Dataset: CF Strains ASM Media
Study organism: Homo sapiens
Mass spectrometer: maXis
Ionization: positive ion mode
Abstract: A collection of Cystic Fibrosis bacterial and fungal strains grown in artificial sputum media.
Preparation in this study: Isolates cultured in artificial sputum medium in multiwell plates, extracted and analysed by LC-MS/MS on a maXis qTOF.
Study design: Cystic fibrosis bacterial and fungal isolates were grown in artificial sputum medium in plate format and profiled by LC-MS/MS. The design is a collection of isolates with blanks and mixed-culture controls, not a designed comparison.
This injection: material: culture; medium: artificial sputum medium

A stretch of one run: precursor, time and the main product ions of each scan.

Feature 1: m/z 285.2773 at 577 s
mass = 212.876 200.068 188.069 186.053 175.060 174.052 147.069 146.060 105.033 63.914
rel_int = 17.8 15.7 34.4 100.0 69.3 16.9 28.3 41.6 15.9 17.3

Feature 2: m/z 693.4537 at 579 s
mass = 693.456 690.440 553.514 551.508 505.350 438.216 437.215 395.168 206.135 135.079
rel_int = 100.0 20.3 16.9 17.4 19.0 17.4 15.5 16.0 15.1 13.5

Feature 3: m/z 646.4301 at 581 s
mass = 646.428 586.407 534.292 282.273 281.160 280.155 264.264 262.138 244.130 207.141
rel_int = 100.0 24.9 23.0 20.9 21.6 22.8 33.0 20.7 21.3 20.7

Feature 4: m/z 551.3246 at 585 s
mass = 551.324 413.266 282.276 265.316 264.265 256.037 236.130 209.116 189.016 148.116
rel_int = 100.0 10.7 12.5 10.7 35.2 10.9 15.1 11.7 12.5 11.0

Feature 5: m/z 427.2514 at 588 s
mass = 427.248 247.060 229.000 213.005 197.007 196.974 195.988 194.995 179.001 164.984
rel_int = 100.0 44.6 95.9 60.4 54.0 53.2 41.5 52.7 93.3 42.5

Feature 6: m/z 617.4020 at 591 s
mass = 580.392 361.004 233.171 229.109 191.187 185.006 157.118 156.138 124.068 87.039
rel_int = 88.3 77.9 81.8 83.1 75.3 100.0 77.9 76.6 84.4 84.4

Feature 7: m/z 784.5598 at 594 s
mass = 782.571 302.203 233.176 215.142 186.125 184.072 175.131 157.103 117.087 87.042
rel_int = 33.6 22.8 36.0 50.0 32.8 100.0 29.0 16.8 40.2 18.6

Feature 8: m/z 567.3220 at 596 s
mass = 567.320 565.338 497.280 425.399 327.336 310.312 300.310 299.301 283.280 282.279
rel_int = 100.0 26.5 12.2 22.5 12.1 53.2 13.3 30.5 20.8 65.3

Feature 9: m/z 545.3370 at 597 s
mass = 489.281 419.232 377.188 371.289 363.173 308.109 307.108 278.134 251.044 240.057
rel_int = 19.1 23.4 22.5 16.6 34.5 15.7 100.0 15.5 48.2 15.5

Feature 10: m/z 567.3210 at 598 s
mass = 567.319 497.271 312.313 311.318 310.310 309.324 299.304 283.281 282.280 281.299
rel_int = 100.0 9.9 12.1 15.7 48.7 15.2 12.1 20.1 36.9 20.8

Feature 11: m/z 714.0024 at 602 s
mass = 577.514 377.256 233.176 215.165 203.127 200.117 175.130 157.119 101.096 87.040
rel_int = 23.6 26.5 24.7 23.9 100.0 57.9 26.5 24.9 18.8 24.1

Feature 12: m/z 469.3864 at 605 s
mass = 469.387 425.259 394.951 378.370 277.137 269.245 228.087 221.143 195.140 121.099
rel_int = 100.0 5.3 4.4 4.4 4.0 4.5 4.5 4.5 5.1 4.1

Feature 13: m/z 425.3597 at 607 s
mass = 425.359 365.239 333.294 267.184 236.161 230.981 184.890 158.057 135.079 133.097
rel_int = 100.0 13.9 15.3 16.2 13.0 12.5 16.7 14.6 15.7 18.8

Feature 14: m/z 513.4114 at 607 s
mass = 513.413 336.799 284.270 283.261 282.304 256.263 190.907 172.981 151.068 133.076
rel_int = 100.0 13.1 18.5 21.9 12.9 25.8 13.5 13.1 14.3 15.7

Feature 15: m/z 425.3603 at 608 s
mass = 425.359 423.183 383.212 365.189 282.281 164.923 163.113 151.124 151.071 137.131
rel_int = 100.0 9.1 11.8 8.8 9.1 8.8 9.9 10.9 9.8 10.8

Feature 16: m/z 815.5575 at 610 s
mass = 813.544 812.592 796.395 244.167 233.175 231.149 215.143 186.123 184.071 175.135
rel_int = 25.0 30.1 29.8 41.4 31.7 23.4 23.4 43.3 100.0 27.1

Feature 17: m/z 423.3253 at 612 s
mass = 423.323 407.302 221.219 157.104 156.099 142.115 132.096 130.071 125.053 110.090
rel_int = 100.0 13.2 6.5 9.8 8.2 6.7 14.2 7.2 6.5 7.1

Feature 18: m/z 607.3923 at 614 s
mass = 605.675 551.328 496.267 495.266 363.267 263.145 251.089 223.142 165.083 151.146
rel_int = 12.1 19.3 47.6 100.0 10.7 13.1 17.2 11.0 11.4 10.7

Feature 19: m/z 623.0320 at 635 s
mass = 623.028 621.415 558.014 540.009 477.987 475.997 457.989 455.987 415.980 393.971
rel_int = 73.9 17.3 27.8 100.0 51.3 21.9 16.2 16.8 20.1 28.1

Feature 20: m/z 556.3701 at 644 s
mass = 536.540 531.326 511.395 367.271 284.290 280.257 256.127 205.106 133.086 127.140
rel_int = 84.7 72.2 75.0 86.1 90.3 100.0 72.2 73.6 73.6 79.1

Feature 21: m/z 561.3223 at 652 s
mass = 559.639 559.517 559.382 515.314 457.265 327.332 317.184 310.312 281.304 97.097
rel_int = 14.0 100.0 48.4 23.1 14.6 19.1 15.1 32.1 22.5 14.0

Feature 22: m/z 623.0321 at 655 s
mass = 623.034 621.466 558.015 553.385 540.002 415.973 352.951 315.179 313.179 264.267
rel_int = 89.7 28.5 41.1 23.8 100.0 24.7 20.3 20.5 40.1 26.2

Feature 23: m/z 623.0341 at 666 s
mass = 623.035 620.631 540.003 475.991 457.993 455.988 404.162 393.977 289.942 264.268
rel_int = 100.0 23.2 92.0 21.9 21.6 25.1 20.5 32.5 33.6 24.0

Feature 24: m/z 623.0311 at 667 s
mass = 623.031 621.415 558.018 542.000 541.020 540.007 477.993 264.266 85.064 50.947
rel_int = 100.0 29.5 61.7 29.2 33.3 84.8 54.9 64.8 27.6 27.3

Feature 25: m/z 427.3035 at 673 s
mass = 427.302 425.390 424.268 409.261 385.234 369.258 350.435 343.131 243.088 203.180
rel_int = 100.0 13.3 10.7 14.1 10.3 11.7 11.1 10.3 10.3 12.1

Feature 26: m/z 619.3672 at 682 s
mass = 619.361 573.352 540.007 455.985 413.987 404.892 393.966 349.701 264.265 238.028
rel_int = 100.0 17.9 55.7 20.7 16.4 14.6 25.1 16.2 16.4 14.4

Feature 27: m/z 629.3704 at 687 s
mass = 629.371 627.636 585.401 429.269 325.160 317.205 233.238 159.994 141.160 123.038
rel_int = 100.0 13.2 14.1 12.6 12.0 14.1 15.5 16.1 12.0 13.0

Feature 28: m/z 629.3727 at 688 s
mass = 629.370 627.492 589.353 553.330 552.336 458.197 383.176 351.019 268.007 252.238
rel_int = 100.0 7.5 7.9 9.6 10.9 8.1 7.8 7.6 8.9 7.5

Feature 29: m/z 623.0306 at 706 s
mass = 623.034 620.367 603.422 540.008 477.989 413.971 371.967 331.962 313.002 264.265
rel_int = 100.0 17.5 18.7 54.4 47.1 28.2 19.0 18.5 20.5 17.7

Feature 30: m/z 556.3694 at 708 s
mass = 554.567 322.302 303.191 273.177 269.957 266.282 265.273 264.268 252.270 163.001
rel_int = 9.3 9.3 10.7 9.3 9.0 9.5 20.3 100.0 19.3 9.0

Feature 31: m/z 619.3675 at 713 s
mass = 619.367 616.388 558.011 540.009 477.986 457.982 449.861 435.209 332.931 107.963
rel_int = 100.0 17.2 17.6 46.7 20.1 18.5 22.4 16.9 16.9 17.6

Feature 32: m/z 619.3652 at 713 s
mass = 619.367 573.373 540.004 536.349 479.749 477.987 455.982 415.982 393.965 125.989
rel_int = 91.5 26.3 100.0 18.7 21.5 21.3 45.3 22.1 23.8 17.8

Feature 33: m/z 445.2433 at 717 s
mass = 445.242 399.357 399.235 393.279 357.185 344.179 341.202 327.028 181.945 176.062
rel_int = 100.0 11.2 44.8 10.6 12.3 11.9 10.8 12.7 10.6 12.7

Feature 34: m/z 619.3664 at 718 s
mass = 619.371 558.095 558.013 540.007 477.990 475.991 456.990 455.988 450.305 247.244
rel_int = 100.0 18.3 19.0 67.2 53.1 29.3 29.9 32.8 18.7 21.5

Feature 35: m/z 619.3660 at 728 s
mass = 619.362 558.014 540.068 540.006 511.021 477.988 413.981 396.013 391.977 268.925
rel_int = 100.0 30.0 25.7 53.6 27.4 45.6 35.4 24.5 25.3 24.0

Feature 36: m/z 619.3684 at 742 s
mass = 540.007 478.976 477.984 455.978 415.962 393.959 392.020 208.120 175.126 149.136
rel_int = 100.0 45.5 49.0 81.4 49.0 68.3 46.2 43.5 47.6 44.8

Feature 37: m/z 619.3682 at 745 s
mass = 619.368 617.555 540.001 475.994 415.967 410.203 365.186 291.225 189.074 158.961
rel_int = 100.0 47.5 88.9 48.8 34.6 33.3 43.2 35.2 35.8 47.5

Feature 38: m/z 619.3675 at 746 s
mass = 619.367 573.355 560.556 558.020 540.005 477.984 475.993 413.974 359.084 358.937
rel_int = 100.0 21.2 21.2 37.7 69.2 39.0 36.3 24.3 21.6 22.3

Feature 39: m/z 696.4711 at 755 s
mass = 694.621 694.466 659.647 629.409 562.491 561.505 561.261 560.493 115.072 87.040
rel_int = 14.3 22.8 12.2 11.5 11.7 35.2 14.9 100.0 19.2 22.6

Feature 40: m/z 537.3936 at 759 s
mass = 537.392 502.490 283.278 282.278 281.297 265.270 264.267 252.268 193.192 95.084
rel_int = 32.5 6.0 5.9 20.8 6.1 33.5 100.0 11.0 3.9 4.8

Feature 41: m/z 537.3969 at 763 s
mass = 537.395 369.208 296.281 282.280 281.293 265.269 264.268 252.267 90.972 88.075
rel_int = 100.0 1.9 1.4 7.1 1.7 6.3 23.2 4.3 1.5 1.4

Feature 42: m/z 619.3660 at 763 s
mass = 619.372 616.578 602.057 478.003 455.983 291.941 240.953 164.956 164.931 80.946
rel_int = 100.0 25.5 25.5 30.5 36.4 25.5 25.1 28.9 23.4 24.3

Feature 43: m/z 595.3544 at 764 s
mass = 592.564 539.401 538.408 537.393 537.152 448.147 327.334 311.310 310.311 159.960
rel_int = 13.4 31.0 23.4 46.0 13.4 12.7 38.8 17.0 100.0 14.7

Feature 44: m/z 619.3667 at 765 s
mass = 619.368 558.011 540.009 537.391 477.992 475.991 455.991 351.973 333.947 264.271
rel_int = 100.0 29.2 47.4 32.4 34.0 59.7 31.2 27.7 31.2 34.8

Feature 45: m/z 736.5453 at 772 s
mass = 693.416 663.448 647.414 607.392 597.491 565.515 217.194 184.077 164.007 120.970
rel_int = 95.7 75.8 68.6 87.2 71.4 72.9 100.0 75.8 71.4 95.7

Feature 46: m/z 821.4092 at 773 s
mass = 688.432 687.448 686.437 685.434 551.309 162.104 158.094 157.166 157.118 156.137
rel_int = 9.0 27.7 35.7 100.0 8.8 7.7 8.2 8.8 17.1 13.4

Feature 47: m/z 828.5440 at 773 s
mass = 687.444 686.427 496.464 452.292 184.069 168.132 167.099 166.096 165.112 157.123
rel_int = 11.0 18.7 14.0 11.8 13.0 15.5 20.2 100.0 97.5 12.0

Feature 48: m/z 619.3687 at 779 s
mass = 619.369 616.605 558.029 540.006 538.397 477.996 455.985 393.978 283.957 233.008
rel_int = 100.0 18.6 26.7 31.7 21.2 31.1 19.8 35.2 17.4 19.5

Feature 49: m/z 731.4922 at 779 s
mass = 689.454 688.439 687.522 687.442 686.439 685.449 589.408 185.079 148.933 127.147
rel_int = 7.5 30.6 11.5 84.4 100.0 6.0 6.3 4.8 5.0 4.6

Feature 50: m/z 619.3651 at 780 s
mass = 619.372 540.012 537.388 477.991 476.003 357.180 331.952 289.937 175.037 141.891
rel_int = 100.0 36.4 24.5 46.6 24.9 28.1 36.0 28.9 23.3 30.8

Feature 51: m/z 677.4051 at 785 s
mass = 664.457 663.452 608.400 607.391 552.332 551.327 496.273 495.266 440.202 439.201
rel_int = 33.1 68.0 20.7 77.6 22.6 100.0 19.9 78.1 5.3 16.0

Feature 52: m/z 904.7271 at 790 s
mass = 664.457 663.454 607.404 607.392 551.323 247.166 243.286 242.283 238.136 124.085
rel_int = 22.3 44.5 16.9 14.4 24.8 66.1 51.5 100.0 18.5 23.7

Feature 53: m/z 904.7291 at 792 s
mass = 666.486 663.450 498.897 247.164 246.256 243.288 242.284 226.954 158.961 124.084
rel_int = 12.0 18.6 10.6 100.0 12.6 22.4 45.4 27.1 11.4 47.2

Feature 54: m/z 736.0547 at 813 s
mass = 681.901 648.145 646.007 645.031 644.131 644.009 470.891 206.140 204.997 122.886
rel_int = 9.3 9.7 10.8 9.7 9.4 100.0 9.4 8.6 8.6 12.2

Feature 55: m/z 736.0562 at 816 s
mass = 709.148 645.015 644.010 626.825 622.023 565.882 551.211 534.675 378.672 318.381
rel_int = 14.6 22.7 100.0 11.9 17.6 14.2 12.5 14.0 12.1 12.8

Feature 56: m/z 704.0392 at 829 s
mass = 646.996 644.137 644.005 622.026 620.342 540.205 536.414 461.376 319.116 267.191
rel_int = 8.1 8.8 100.0 13.2 15.1 10.1 11.8 8.3 12.5 10.6
